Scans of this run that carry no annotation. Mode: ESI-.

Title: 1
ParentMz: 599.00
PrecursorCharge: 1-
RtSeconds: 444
mzs: [114.93,116.92,126.91,373.14,409.11,445.09,453.09,454.09,455.09,483.06,489.07,490.07,491.06,492.06,493.06,525.05,526.05,527.04,528.05,529.04,561.02,562.02,562.98,563.02,564.02,565.01,597.00,599.00]
intensities: [12,4,3,2,4,2,9,3,5,3,15,7,19,2,2,21,4,27,4,7,18,6,3,52,11,18,19,100]

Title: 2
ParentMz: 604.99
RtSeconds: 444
mzs: [126.91,455.09,457.09,491.07,492.07,493.07,495.05,529.04,530.05,531.04,533.03,534.05,565.02,566.01,567.01,568.02,569.02,570.01,571.03,602.99,604.98]
intensities: [49,18,12,10,9,14,15,37,20,23,8,9,28,11,74,27,15,11,12,100,62]

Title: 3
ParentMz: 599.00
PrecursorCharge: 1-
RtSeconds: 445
mzs: [114.93,126.91,373.14,409.11,411.11,445.09,447.09,453.09,455.09,483.06,489.07,490.07,491.07,492.06,493.06,505.78,525.05,526.05,527.04,528.05,529.04,561.02,562.02,563.02,564.02,565.02,597.00,599.00]
intensities: [5,5,3,2,2,3,5,13,4,3,14,5,11,2,4,2,13,6,22,6,10,15,6,43,9,17,26,100]

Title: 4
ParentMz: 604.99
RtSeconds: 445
mzs: [126.90,283.08,375.13,455.08,457.08,491.06,493.06,494.06,495.06,529.04,530.05,531.03,531.05,533.03,565.02,566.02,567.01,568.02,569.00,602.99,604.99]
intensities: [36,10,11,12,14,17,36,14,16,39,18,17,9,18,17,14,56,24,22,100,75]

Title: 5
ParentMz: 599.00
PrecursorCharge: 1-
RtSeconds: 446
mzs: [114.93,116.92,126.91,375.13,409.12,445.09,447.08,453.09,455.09,489.07,490.07,491.06,492.05,492.07,525.05,526.05,527.04,528.04,529.04,561.02,562.03,563.02,564.00,564.03,565.02,597.00,598.99,599.24]
intensities: [10,4,7,4,2,2,5,8,3,14,5,11,3,3,13,5,26,8,6,14,8,50,2,10,17,19,100,2]

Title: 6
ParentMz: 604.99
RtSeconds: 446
mzs: [116.92,126.91,455.09,529.02,529.04,565.01,567.01,568.02,569.01,602.99,604.99]
intensities: [17,100,20,16,17,28,45,22,32,76,71]

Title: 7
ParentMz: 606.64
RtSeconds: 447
mzs: [126.90,172.84,216.83,605.00]
intensities: [100,14,15,13]

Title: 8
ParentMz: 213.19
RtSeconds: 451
mzs: [213.19]
intensities: [100]

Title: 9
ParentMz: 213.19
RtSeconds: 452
mzs: [213.18]
intensities: [100]

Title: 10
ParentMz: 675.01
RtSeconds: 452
mzs: [126.90,641.03,673.01,675.01]
intensities: [63,10,28,100]

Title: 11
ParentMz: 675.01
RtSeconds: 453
mzs: [126.90,433.88,639.04,673.02,675.01]
intensities: [31,6,7,20,100]

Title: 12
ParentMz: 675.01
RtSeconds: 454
mzs: [109.62,126.90,637.04,673.01,675.01]
intensities: [10,48,10,44,100]

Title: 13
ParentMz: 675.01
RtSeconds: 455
mzs: [126.91,603.04,639.04,641.03,673.01,675.01]
intensities: [86,15,14,11,28,100]

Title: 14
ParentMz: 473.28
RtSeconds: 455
mzs: [473.28]
intensities: [100]

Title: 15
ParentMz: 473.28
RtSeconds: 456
mzs: [246.52,473.28,473.38]
intensities: [9,100,14]

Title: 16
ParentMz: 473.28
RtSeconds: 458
mzs: [473.28]
intensities: [100]

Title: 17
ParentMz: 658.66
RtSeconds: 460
mzs: [126.90,294.90]
intensities: [100,27]

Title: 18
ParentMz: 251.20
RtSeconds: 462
mzs: [149.06,251.20]
intensities: [50,100]

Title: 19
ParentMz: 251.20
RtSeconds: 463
mzs: [251.20]
intensities: [100]

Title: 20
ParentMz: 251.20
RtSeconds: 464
mzs: [251.20]
intensities: [100]

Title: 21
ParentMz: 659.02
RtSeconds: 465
mzs: [126.91,587.07,625.03,625.05,657.00,657.02,659.02]
intensities: [13,10,19,9,13,37,100]

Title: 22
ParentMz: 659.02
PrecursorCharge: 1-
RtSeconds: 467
mzs: [126.91,585.07,587.06,621.03,622.04,623.04,624.05,625.02,625.04,639.00,641.00,657.02,659.02,659.05]
intensities: [7,9,12,11,5,15,5,7,7,5,5,33,100,8]

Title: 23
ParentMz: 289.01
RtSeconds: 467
mzs: [126.91,289.01]
intensities: [100,11]

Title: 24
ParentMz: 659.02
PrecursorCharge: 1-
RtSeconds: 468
mzs: [126.90,549.08,585.07,587.06,589.06,621.02,621.05,622.05,623.05,624.05,625.04,641.00,656.99,657.02,659.02,659.06]
intensities: [6,4,4,7,3,5,9,5,6,6,10,4,3,20,100,5]

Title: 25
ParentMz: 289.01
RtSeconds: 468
mzs: [126.90,289.01]
intensities: [100,26]

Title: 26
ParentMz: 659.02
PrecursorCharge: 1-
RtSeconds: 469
mzs: [126.91,585.07,587.07,589.07,621.05,622.05,623.04,624.04,625.03,657.02,659.02]
intensities: [8,5,5,5,5,7,16,5,6,19,100]

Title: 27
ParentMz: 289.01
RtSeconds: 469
mzs: [126.91,289.01]
intensities: [100,28]

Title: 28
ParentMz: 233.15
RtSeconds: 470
mzs: [233.15]
intensities: [100]

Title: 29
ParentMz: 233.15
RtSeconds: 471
mzs: [233.15]
intensities: [100]

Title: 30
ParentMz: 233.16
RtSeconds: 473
mzs: [233.15]
intensities: [100]

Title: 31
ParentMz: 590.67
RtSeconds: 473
mzs: [126.90]
intensities: [100]

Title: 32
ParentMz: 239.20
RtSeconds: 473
mzs: [221.07,239.20,239.20]
intensities: [73,84,100]

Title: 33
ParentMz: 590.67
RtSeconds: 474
mzs: [126.90]
intensities: [100]

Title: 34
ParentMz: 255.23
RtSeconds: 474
mzs: [255.23]
intensities: [100]

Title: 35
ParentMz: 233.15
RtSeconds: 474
mzs: [233.15]
intensities: [100]

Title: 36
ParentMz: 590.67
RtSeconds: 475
mzs: [126.91]
intensities: [100]

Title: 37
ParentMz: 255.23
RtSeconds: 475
mzs: [255.23]
intensities: [100]

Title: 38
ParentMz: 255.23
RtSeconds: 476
mzs: [255.23]
intensities: [100]

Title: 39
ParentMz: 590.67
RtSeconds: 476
mzs: [126.91,137.06]
intensities: [100,61]

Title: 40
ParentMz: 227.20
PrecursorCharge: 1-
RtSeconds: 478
mzs: [227.20]
intensities: [100]

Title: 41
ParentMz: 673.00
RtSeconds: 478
mzs: [126.90,138.83,216.83,441.00,462.97,474.99,476.98,526.94,528.93,540.96,542.95,672.99]
intensities: [67,45,46,88,68,71,90,53,43,82,100,90]

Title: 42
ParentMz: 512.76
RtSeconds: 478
mzs: [198.11]
intensities: [100]

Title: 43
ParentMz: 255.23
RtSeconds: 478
mzs: [255.23]
intensities: [100]

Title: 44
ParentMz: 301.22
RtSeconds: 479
mzs: [255.24]
intensities: [100]

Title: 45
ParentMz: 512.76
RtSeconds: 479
mzs: [126.91,447.24]
intensities: [95,100]

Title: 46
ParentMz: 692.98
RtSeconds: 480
mzs: [126.91,690.98,692.98]
intensities: [71,22,100]

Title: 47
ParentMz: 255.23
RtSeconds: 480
mzs: [255.23]
intensities: [100]

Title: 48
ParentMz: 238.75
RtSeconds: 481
mzs: [221.07]
intensities: [100]

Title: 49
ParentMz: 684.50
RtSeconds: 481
mzs: [126.91,160.84,286.74,288.74]
intensities: [100,3,4,3]

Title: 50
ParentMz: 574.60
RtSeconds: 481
mzs: [126.90,227.20]
intensities: [100,36]

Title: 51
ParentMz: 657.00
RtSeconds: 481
mzs: [126.90,392.33,583.04,585.04,585.06,621.03,654.97,655.00,657.01]
intensities: [27,14,15,12,14,15,18,31,100]

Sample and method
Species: Asparagopsis taxiformis
MS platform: Bruker timsTOF
Run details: material: gametophyte thalli; sampling year: 2022; time: Winter; fractiontype: F'; temp: 21
Project: Seasonal Signatures in Asparagopsis taxiformis (Rhodophyta) Holobiont: Linking Epiphytic Microbial Communities, Metabolite Profiles, and Bioactivity
Accession: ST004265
